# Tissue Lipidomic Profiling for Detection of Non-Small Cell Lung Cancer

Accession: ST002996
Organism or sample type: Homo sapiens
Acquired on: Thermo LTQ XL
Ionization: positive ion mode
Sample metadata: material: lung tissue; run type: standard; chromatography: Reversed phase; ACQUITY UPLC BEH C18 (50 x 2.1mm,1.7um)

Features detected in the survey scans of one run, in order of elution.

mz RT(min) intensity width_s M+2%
702.4123 17.17 2.6e5 96 -
364.1215 17.17 2.3e5 59 -
365.2937 17.17 2.2e5 54 -
210.1852 17.17 1.9e5 8 -
181.1222 17.17 1.6e5 12 -
363.0894 17.17 1.4e5 13 -
205.0578 17.19 3.7e5 5 -
723.5083 17.19 1.9e5 10 -
379.3009 17.19 1.4e5 8 -
969.8811 17.21 4.6e5 8 -
121.1180 17.21 4.4e5 17 -
687.4420 17.21 2.7e5 107 -
195.1591 17.21 2.0e5 75 -
881.7557 17.21 1.9e5 14 -
206.0892 17.21 1.8e5 7 -
990.9404 17.23 4.0e5 9 -
995.8970 17.23 2.0e5 7 -
874.7841 17.23 1.7e5 19 -
241.2161 17.23 1.4e5 8 -
393.1005 17.25 1.9e5 22 -
115.0757 17.25 1.8e5 29 -
698.2548 17.27 2.1e5 42 -
839.1104 17.27 1.9e5 9 -
131.1625 17.27 1.7e5 21 -
1068.7749 17.27 1.3e5 10 -
192.1383 17.29 2.0e5 53 -
158.0965 17.29 1.7e5 13 -
186.1853 17.29 1.7e5 14 -
174.1278 17.29 1.6e5 6 -
136.0757 17.29 1.5e5 23 -
502.3163 17.29 1.4e5 6 -
205.1070 17.29 1.4e5 14 -
155.1066 17.29 1.2e5 6 -
978.9411 17.31 3.9e5 8 -
307.1193 17.31 2.4e5 7 -
311.1641 17.31 2.0e5 12 -
685.2035 17.31 1.8e5 21 -
983.8978 17.31 1.8e5 5 -
1004.9575 17.31 1.6e5 7 -
409.3385 17.33 2.0e5 36 -
279.2318 17.33 2.0e5 37 -
123.0804 17.33 1.9e5 21 -
721.5764 17.33 1.6e5 13 -
205.0778 17.35 3.0e5 7 -
522.2032 17.35 1.7e5 13 -
556.4422 17.35 1.5e5 19 -
173.1174 17.35 1.4e5 12 -
266.0133 17.37 2.1e5 43 -
659.4094 17.37 2.1e5 27 -
129.1023 17.37 1.6e5 7 -
195.1856 17.37 1.5e5 10 -
200.1645 17.37 1.4e5 14 -
205.0783 17.39 3.3e5 7 -
124.0867 17.39 2.2e5 7 -
298.2438 17.39 1.8e5 20 -
272.2583 17.39 1.8e5 13 -
155.0703 17.39 1.7e5 8 -
898.7852 17.39 1.6e5 17 -
176.0918 17.39 1.4e5 6 -
1018.9729 17.41 2.1e5 6 -
848.7698 17.41 1.9e5 9 -
526.8348 17.41 1.8e5 42 -
273.1673 17.41 1.8e5 7 -
265.0894 17.41 1.3e5 12 -
205.0582 17.43 3.8e5 24 -
997.9133 17.43 2.3e5 5 -
637.4015 17.43 1.6e5 9 -
138.0550 17.43 1.4e5 14 -
255.2319 17.43 1.4e5 13 -
444.9526 17.43 1.3e5 10 -
992.9575 17.44 4.7e5 6 -
199.1693 17.44 1.8e5 12 -
170.0662 17.44 1.7e5 13 -
528.1623 17.44 1.7e5 12 -
680.4248 17.46 2.4e5 19 -
174.1277 17.46 1.9e5 13 -
570.4582 17.46 1.9e5 10 -
195.1380 17.46 1.8e5 6 -
406.3013 17.46 1.8e5 66 -
322.3186 17.46 1.6e5 9 -
139.0754 17.46 1.4e5 17 -
132.1020 17.48 2.3e5 60 -
124.0867 17.48 2.1e5 16 -
523.6011 17.48 1.6e5 10 -
241.1282 17.48 1.5e5 10 -
815.7088 17.48 1.3e5 9 -
881.0966 17.48 1.3e5 10 -
231.2513 17.50 2.1e5 25 -
666.4636 17.50 2.0e5 17 -
451.3035 17.50 1.6e5 24 -
291.2724 17.50 1.6e5 28 -
292.1278 17.50 1.4e5 12 -
355.3683 17.52 2.4e5 7 -
1006.9725 17.52 2.4e5 5 -
117.1470 17.52 1.6e5 9 -
153.0910 17.54 2.2e5 29 -
445.4014 17.54 1.5e5 5 -
188.1282 17.54 1.3e5 7 -
205.0777 17.56 4.3e5 9 -
801.6936 17.56 2.7e5 56 -
374.3030 17.56 2.2e5 51 -
504.8217 17.56 1.8e5 13 -
165.0759 17.56 1.8e5 24 -
474.3041 17.58 2.1e5 13 -
460.2948 17.58 2.0e5 9 -
172.2060 17.58 1.5e5 27 -
163.1328 17.58 1.5e5 13 -
213.1598 17.58 1.3e5 9 -
441.2980 17.60 1.8e5 19 -
194.1177 17.60 1.7e5 19 -
429.3407 17.60 1.6e5 14 -
571.1434 17.60 1.6e5 14 -
1020.9887 17.62 4.9e5 5 -
100.0762 17.62 2.0e5 31 -
123.0799 17.62 1.9e5 6 -
808.7386 17.62 1.9e5 16 -
273.1673 17.62 1.7e5 7 -
810.7533 17.62 1.7e5 29 -
485.4682 17.62 1.4e5 22 -
156.1383 17.62 1.4e5 8 -
122.0770 17.62 1.4e5 21 -
846.2926 17.62 1.3e5 9 -
176.0918 17.62 1.3e5 9 -
177.1023 17.64 1.9e5 32 -
445.4273 17.64 1.7e5 8 -
255.2318 17.64 1.7e5 8 -
739.6274 17.66 2.2e5 59 -
163.1118 17.66 1.8e5 49 -
384.0807 17.66 1.7e5 20 -
433.2418 17.66 1.5e5 14 -
270.2427 17.68 1.7e5 36 -
363.0897 17.68 1.7e5 16 -
1068.7751 17.68 1.6e5 20 -
155.1066 17.68 1.4e5 15 -
526.8353 17.70 2.0e5 9 -
759.1631 17.70 1.5e5 13 -
202.0685 17.72 1.9e5 25 -
256.2271 17.72 1.9e5 24 -
131.1625 17.72 1.6e5 30 -
173.1173 17.72 1.6e5 16 -
395.2406 17.72 1.5e5 15 -
420.3192 17.72 1.2e5 13 -
365.2996 17.73 2.5e5 65 -
243.0193 17.73 1.8e5 13 -
334.3110 17.73 1.5e5 9 -
146.0924 17.75 1.7e5 44 -
476.3072 17.75 1.6e5 15 -
123.0798 17.75 1.5e5 6 -
138.0550 17.75 1.4e5 14 -
570.4582 17.77 2.2e5 6 -
123.0804 17.77 1.8e5 9 -
621.5347 17.77 1.3e5 12 -
327.0783 17.77 1.3e5 13 -
265.0894 17.79 2.5e5 19 -
459.6279 17.79 2.1e5 17 -
851.7885 17.79 1.5e5 10 -
1108.2993 17.83 1.4e5 8 -
150.1125 17.85 1.6e5 13 -
1068.7757 17.85 1.5e5 6 -
136.1122 17.85 1.5e5 9 -
341.3050 17.85 1.5e5 8 -
900.7992 17.87 1.9e5 20 -
205.0785 17.89 3.6e5 8 -
556.4425 17.89 1.8e5 9 -
384.0806 17.91 2.2e5 10 -
231.2510 17.91 1.5e5 7 -
399.3583 17.91 1.3e5 8 -
